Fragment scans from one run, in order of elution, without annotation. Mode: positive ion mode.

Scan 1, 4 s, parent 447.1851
103.0404 [14%]; 111.0443 [34%]; 125.0250 [13%]; 129.0562 [13%]; 155.0702 [100%]; 169.0494 [22%]; 173.0810 [36%]; 215.0914 [24%]; 217.1069 [30%]; 231.0894 [11%]

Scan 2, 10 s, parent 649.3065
83.0503 [5%]; 111.0453 [8%]; 155.0702 [100%]; 156.0756 [20%]; 173.0832 [24%]; 198.7767 [4%]; 217.1106 [34%]; 339.0108 [4%]; 605.2922 [6%]; 649.3135 [24%]

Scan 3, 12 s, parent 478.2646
111.0450 [4%]; 155.0702 [74%]; 156.0751 [5%]; 173.0831 [13%]; 217.1104 [12%]; 389.1863 [13%]; 390.1891 [3%]; 433.2069 [100%]; 434.2105 [22%]; 478.2645 [50%]

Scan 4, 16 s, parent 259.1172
87.0455 [4%]; 100.0772 [4%]; 111.0442 [6%]; 112.0760 [4%]; 114.0916 [100%]; 155.0701 [29%]; 158.1175 [49%]; 173.0810 [8%]; 253.8850 [4%]; 259.1157 [8%]

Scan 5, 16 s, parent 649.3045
83.0502 [7%]; 111.0454 [15%]; 155.0704 [100%]; 156.0755 [8%]; 158.1191 [5%]; 173.0812 [27%]; 217.1102 [26%]; 316.2617 [10%]; 480.4714 [5%]; 649.3127 [12%]

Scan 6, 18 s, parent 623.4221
114.0915 [20%]; 158.1174 [70%]; 159.1209 [6%]; 289.2117 [100%]; 290.2149 [18%]

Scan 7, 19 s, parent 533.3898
114.0916 [100%]; 115.0949 [7%]; 158.1175 [55%]; 159.1210 [5%]; 245.1857 [41%]; 246.1890 [6%]; 289.2119 [81%]; 290.2150 [15%]

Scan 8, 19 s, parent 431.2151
114.0916 [9%]; 155.0702 [36%]; 158.1175 [20%]; 173.0809 [7%]; 176.1280 [100%]; 177.1315 [10%]; 202.1436 [40%]; 289.2118 [12%]; 300.1203 [6%]; 431.2149 [9%]

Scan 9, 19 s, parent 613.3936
114.0916 [25%]; 158.1175 [79%]; 159.1209 [6%]; 289.2119 [100%]; 290.2151 [15%]

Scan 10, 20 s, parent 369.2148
114.0915 [13%]; 158.1174 [30%]; 176.1280 [80%]; 194.0941 [10%]; 202.1436 [25%]; 238.1201 [100%]; 239.1235 [14%]; 240.1170 [26%]; 289.2117 [29%]; 369.2146 [19%]

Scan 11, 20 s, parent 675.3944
114.0916 [30%]; 158.1175 [86%]; 159.1210 [8%]; 176.1281 [5%]; 289.2119 [100%]; 290.2151 [19%]

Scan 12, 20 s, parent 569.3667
114.0915 [100%]; 115.0949 [6%]; 158.1175 [85%]; 159.1209 [7%]; 245.1856 [22%]; 289.2118 [92%]; 290.2150 [13%]

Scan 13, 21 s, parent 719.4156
114.0915 [15%]; 158.1174 [48%]; 176.1280 [100%]; 177.1316 [9%]; 202.1435 [28%]; 238.1202 [7%]; 289.2117 [84%]; 290.2149 [14%]; 305.2065 [5%]; 369.2150 [5%]

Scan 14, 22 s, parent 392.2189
114.0916 [22%]; 149.0232 [19%]; 158.1175 [27%]; 176.1280 [100%]; 177.1315 [10%]; 202.1436 [26%]; 217.1003 [6%]; 261.1263 [22%]; 289.2118 [13%]; 392.2212 [8%]

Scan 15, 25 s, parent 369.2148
114.0915 [18%]; 153.1070 [10%]; 158.1174 [35%]; 176.1280 [83%]; 202.1435 [23%]; 238.1201 [100%]; 239.1238 [13%]; 240.1170 [28%]; 289.2115 [27%]; 369.2148 [20%]

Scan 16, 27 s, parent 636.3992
114.0916 [30%]; 158.1175 [87%]; 159.1230 [9%]; 289.2117 [100%]; 290.2152 [18%]

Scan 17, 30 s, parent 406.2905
114.0916 [31%]; 115.0963 [3%]; 155.0701 [6%]; 158.1174 [83%]; 159.1210 [9%]; 173.0830 [3%]; 289.2117 [100%]; 290.2149 [19%]; 389.1794 [6%]

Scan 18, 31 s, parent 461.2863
114.0915 [53%]; 155.0699 [18%]; 158.1175 [100%]; 159.1234 [9%]; 217.1068 [30%]; 289.2174 [6%]; 461.2856 [30%]

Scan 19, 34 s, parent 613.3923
114.0916 [22%]; 158.1175 [74%]; 159.1234 [5%]; 289.2119 [100%]; 290.2204 [15%]

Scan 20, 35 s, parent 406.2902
114.0916 [27%]; 155.0702 [10%]; 158.1176 [82%]; 159.1231 [9%]; 173.0834 [4%]; 289.1814 [5%]; 289.2120 [100%]; 290.2147 [20%]; 389.1810 [11%]

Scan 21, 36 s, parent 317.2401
114.0916 [67%]; 115.0964 [7%]; 142.1227 [14%]; 158.1175 [100%]; 159.1230 [15%]; 186.1517 [31%]; 216.1259 [5%]; 289.0456 [7%]

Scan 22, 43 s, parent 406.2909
114.0915 [27%]; 155.0699 [12%]; 158.1175 [75%]; 159.1212 [8%]; 173.0831 [4%]; 263.0235 [6%]; 289.2119 [100%]; 290.2150 [22%]; 335.0499 [6%]; 389.1809 [10%]

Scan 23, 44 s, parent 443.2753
114.0916 [39%]; 129.0546 [3%]; 155.0700 [3%]; 155.1066 [8%]; 158.1175 [100%]; 159.1210 [10%]; 199.0965 [23%]; 289.2119 [17%]; 443.2751 [30%]

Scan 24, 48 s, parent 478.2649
123.0917 [40%]; 155.0708 [19%]; 158.1196 [15%]; 176.1280 [100%]; 202.1466 [27%]; 203.0226 [58%]; 204.0262 [23%]; 221.0331 [29%]; 331.0695 [23%]; 332.0726 [46%]

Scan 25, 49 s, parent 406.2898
114.0915 [31%]; 155.0702 [15%]; 158.1175 [85%]; 159.1210 [10%]; 173.0833 [6%]; 263.0229 [9%]; 289.2119 [100%]; 290.2152 [18%]; 335.0498 [7%]; 389.1812 [14%]

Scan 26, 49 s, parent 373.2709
114.0916 [68%]; 129.0911 [88%]; 130.0954 [8%]; 155.0717 [4%]; 158.1175 [100%]; 159.1232 [12%]; 167.1249 [5%]; 329.1422 [3%]; 373.2703 [38%]

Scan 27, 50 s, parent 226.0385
114.0916 [8%]; 141.0223 [7%]; 149.0710 [5%]; 159.0328 [20%]; 183.0130 [16%]; 185.0120 [31%]; 192.0765 [7%]; 203.0226 [100%]; 204.0262 [9%]; 221.0332 [45%]

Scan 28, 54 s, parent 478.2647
155.0726 [22%]; 176.1281 [100%]; 202.1437 [30%]; 203.0225 [77%]; 204.0262 [33%]; 221.0333 [32%]; 331.0711 [47%]; 332.0732 [78%]; 333.0779 [19%]; 433.2135 [20%]

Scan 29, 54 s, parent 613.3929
114.0929 [23%]; 158.1175 [79%]; 159.1234 [7%]; 289.1813 [6%]; 289.2118 [100%]; 290.2157 [16%]

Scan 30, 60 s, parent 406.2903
114.0916 [23%]; 155.0705 [14%]; 158.1175 [77%]; 159.1231 [5%]; 289.1815 [6%]; 289.2117 [100%]; 290.2152 [18%]; 389.1809 [13%]

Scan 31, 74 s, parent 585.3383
114.0916 [44%]; 123.0926 [4%]; 158.1174 [100%]; 159.1227 [12%]; 193.0997 [18%]; 219.0768 [25%]; 245.1869 [5%]; 341.1607 [38%]; 342.1671 [4%]; 585.3364 [23%]

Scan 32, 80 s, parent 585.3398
114.0929 [37%]; 123.0918 [11%]; 158.1174 [100%]; 159.1215 [11%]; 193.0970 [19%]; 219.0764 [34%]; 245.1892 [6%]; 341.1603 [42%]; 342.1693 [8%]; 585.3376 [31%]

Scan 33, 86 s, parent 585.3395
114.0916 [37%]; 123.0920 [10%]; 158.1175 [100%]; 159.1209 [10%]; 193.0971 [17%]; 219.0762 [31%]; 245.1853 [7%]; 341.1607 [45%]; 342.1637 [9%]; 585.3388 [28%]

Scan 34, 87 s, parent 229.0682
84.9601 [28%]; 114.0917 [47%]; 158.1177 [23%]; 185.0142 [6%]; 192.9109 [27%]; 197.0419 [100%]; 198.0470 [10%]; 203.0223 [22%]; 210.9244 [18%]; 229.0683 [49%]

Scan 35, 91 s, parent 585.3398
114.0916 [38%]; 123.0917 [11%]; 158.1175 [100%]; 159.1209 [7%]; 193.1000 [16%]; 219.0762 [35%]; 245.1851 [6%]; 341.1604 [43%]; 342.1636 [11%]; 585.3391 [30%]

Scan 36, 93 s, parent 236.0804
114.0916 [39%]; 155.0702 [50%]; 163.0277 [28%]; 169.9327 [22%]; 183.9147 [22%]; 193.0060 [18%]; 201.9257 [21%]; 203.9382 [22%]; 213.9224 [100%]; 236.0803 [68%]

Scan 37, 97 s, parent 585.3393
114.0915 [39%]; 123.0918 [13%]; 158.1174 [100%]; 159.1211 [9%]; 193.0999 [17%]; 219.0762 [37%]; 245.1899 [6%]; 341.1605 [51%]; 342.1626 [12%]; 585.3391 [27%]

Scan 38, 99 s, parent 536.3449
114.0916 [43%]; 158.1174 [100%]; 159.1231 [9%]; 219.0762 [94%]; 220.0829 [12%]; 245.1892 [6%]; 292.1656 [25%]; 293.1744 [6%]; 536.3439 [38%]

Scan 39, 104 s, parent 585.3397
114.0916 [33%]; 123.0917 [11%]; 158.1175 [100%]; 193.0973 [17%]; 219.0762 [29%]; 245.1855 [9%]; 305.1469 [29%]; 341.1606 [44%]; 342.1642 [10%]; 585.3382 [35%]

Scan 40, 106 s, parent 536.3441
114.0916 [44%]; 158.1175 [100%]; 159.1228 [7%]; 219.0763 [96%]; 220.0833 [11%]; 245.1899 [7%]; 292.1653 [27%]; 293.1742 [8%]; 536.3432 [35%]

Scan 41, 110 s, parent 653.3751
114.0916 [39%]; 155.0701 [10%]; 158.1175 [100%]; 159.1211 [7%]; 173.0809 [4%]; 175.0865 [29%]; 176.0895 [3%]; 193.0970 [6%]; 409.1978 [6%]; 653.3751 [32%]

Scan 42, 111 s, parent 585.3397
114.0916 [40%]; 123.0918 [10%]; 158.1175 [100%]; 159.1210 [10%]; 193.0970 [25%]; 219.0762 [34%]; 305.1467 [9%]; 341.1604 [40%]; 342.1633 [9%]; 585.3384 [23%]

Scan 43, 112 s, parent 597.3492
114.0916 [40%]; 158.1175 [100%]; 159.1211 [9%]; 193.0606 [5%]; 219.0762 [32%]; 237.0868 [24%]; 245.1854 [11%]; 277.1178 [8%]; 353.1703 [15%]; 597.3492 [37%]

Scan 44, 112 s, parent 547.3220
87.0446 [11%]; 114.0916 [39%]; 155.0702 [29%]; 158.1175 [100%]; 159.1212 [9%]; 303.1434 [16%]; 547.3219 [26%]

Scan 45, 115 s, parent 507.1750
114.0917 [5%]; 163.0276 [21%]; 181.0408 [4%]; 273.0642 [100%]; 274.0667 [11%]; 291.0748 [38%]; 292.0785 [5%]

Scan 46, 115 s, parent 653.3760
114.0916 [38%]; 155.0702 [8%]; 158.1175 [100%]; 159.1210 [8%]; 173.0809 [4%]; 175.0865 [31%]; 193.0974 [6%]; 222.1599 [7%]; 409.1978 [4%]; 653.3758 [27%]

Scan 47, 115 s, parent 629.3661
114.0916 [38%]; 158.1175 [100%]; 159.1213 [9%]; 167.1180 [7%]; 193.0971 [51%]; 194.1033 [5%]; 219.0797 [11%]; 245.1895 [5%]; 385.1869 [20%]; 629.3639 [25%]

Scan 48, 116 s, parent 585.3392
114.0916 [40%]; 123.0917 [9%]; 149.0709 [8%]; 158.1175 [100%]; 159.1209 [10%]; 193.0970 [21%]; 219.0762 [28%]; 341.1604 [43%]; 342.1632 [11%]; 585.3380 [31%]

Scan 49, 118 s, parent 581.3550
114.0916 [40%]; 158.1175 [100%]; 159.1211 [10%]; 193.0607 [10%]; 219.0760 [8%]; 237.0867 [65%]; 238.0901 [10%]; 245.1856 [11%]; 319.1651 [6%]; 581.3537 [36%]

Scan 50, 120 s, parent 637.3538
114.0916 [38%]; 155.0702 [3%]; 158.1175 [100%]; 159.1209 [9%]; 637.3538 [19%]

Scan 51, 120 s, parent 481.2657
114.0916 [42%]; 158.1175 [100%]; 159.1210 [13%]; 193.0970 [23%]; 237.0868 [87%]; 238.0902 [12%]; 245.1857 [11%]; 481.2654 [32%]

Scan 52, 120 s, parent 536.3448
114.0916 [37%]; 158.1175 [100%]; 159.1210 [9%]; 219.0763 [92%]; 220.0796 [13%]; 245.1858 [8%]; 292.1653 [37%]; 293.1681 [8%]; 536.3441 [35%]

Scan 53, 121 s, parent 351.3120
114.0916 [20%]; 130.1591 [100%]; 131.1626 [11%]; 225.0579 [4%]

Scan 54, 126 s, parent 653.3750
114.0915 [39%]; 155.0702 [7%]; 158.1175 [100%]; 159.1211 [9%]; 173.0809 [4%]; 175.0864 [31%]; 193.0968 [5%]; 409.1970 [5%]; 653.3749 [29%]

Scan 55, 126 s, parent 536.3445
114.0915 [32%]; 158.1174 [100%]; 159.1208 [11%]; 219.0762 [90%]; 220.0796 [12%]; 245.1856 [7%]; 292.1651 [36%]; 293.1679 [7%]; 536.3436 [34%]

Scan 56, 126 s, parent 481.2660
114.0916 [43%]; 158.1175 [100%]; 159.1209 [10%]; 193.0972 [23%]; 237.0642 [5%]; 237.0867 [92%]; 238.0899 [13%]; 245.1856 [11%]; 481.2673 [33%]

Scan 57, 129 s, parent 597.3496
114.0916 [37%]; 158.1175 [100%]; 159.1210 [11%]; 219.0763 [31%]; 237.0867 [16%]; 245.1859 [9%]; 277.1179 [8%]; 353.1703 [24%]; 354.1725 [5%]; 597.3488 [32%]

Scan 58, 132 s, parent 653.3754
114.0916 [42%]; 155.0703 [7%]; 158.1175 [100%]; 159.1209 [10%]; 173.0809 [4%]; 175.0865 [33%]; 176.0901 [3%]; 193.0970 [5%]; 409.1963 [5%]; 653.3748 [26%]

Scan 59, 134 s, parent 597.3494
114.0916 [39%]; 158.1175 [100%]; 159.1209 [9%]; 193.0605 [5%]; 219.0762 [29%]; 237.0867 [20%]; 245.1855 [8%]; 277.1178 [8%]; 353.1704 [21%]; 597.3491 [32%]

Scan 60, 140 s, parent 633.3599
111.0442 [4%]; 114.0916 [40%]; 155.0702 [29%]; 158.1175 [100%]; 159.1210 [8%]; 173.0807 [11%]; 217.1066 [4%]; 389.1804 [13%]; 390.1849 [3%]; 633.3589 [32%]

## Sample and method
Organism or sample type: Homo sapiens
MS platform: Q Exactive
Preparation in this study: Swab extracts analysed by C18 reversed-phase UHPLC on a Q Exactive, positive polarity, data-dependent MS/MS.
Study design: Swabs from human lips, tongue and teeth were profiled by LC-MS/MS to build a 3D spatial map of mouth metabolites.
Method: C18 RP-UHPLC, Q Exactive, positive mode
Material: mouth swab
Data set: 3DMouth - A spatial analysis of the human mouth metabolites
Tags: Human, Swab, Mouth, Teeth
MassIVE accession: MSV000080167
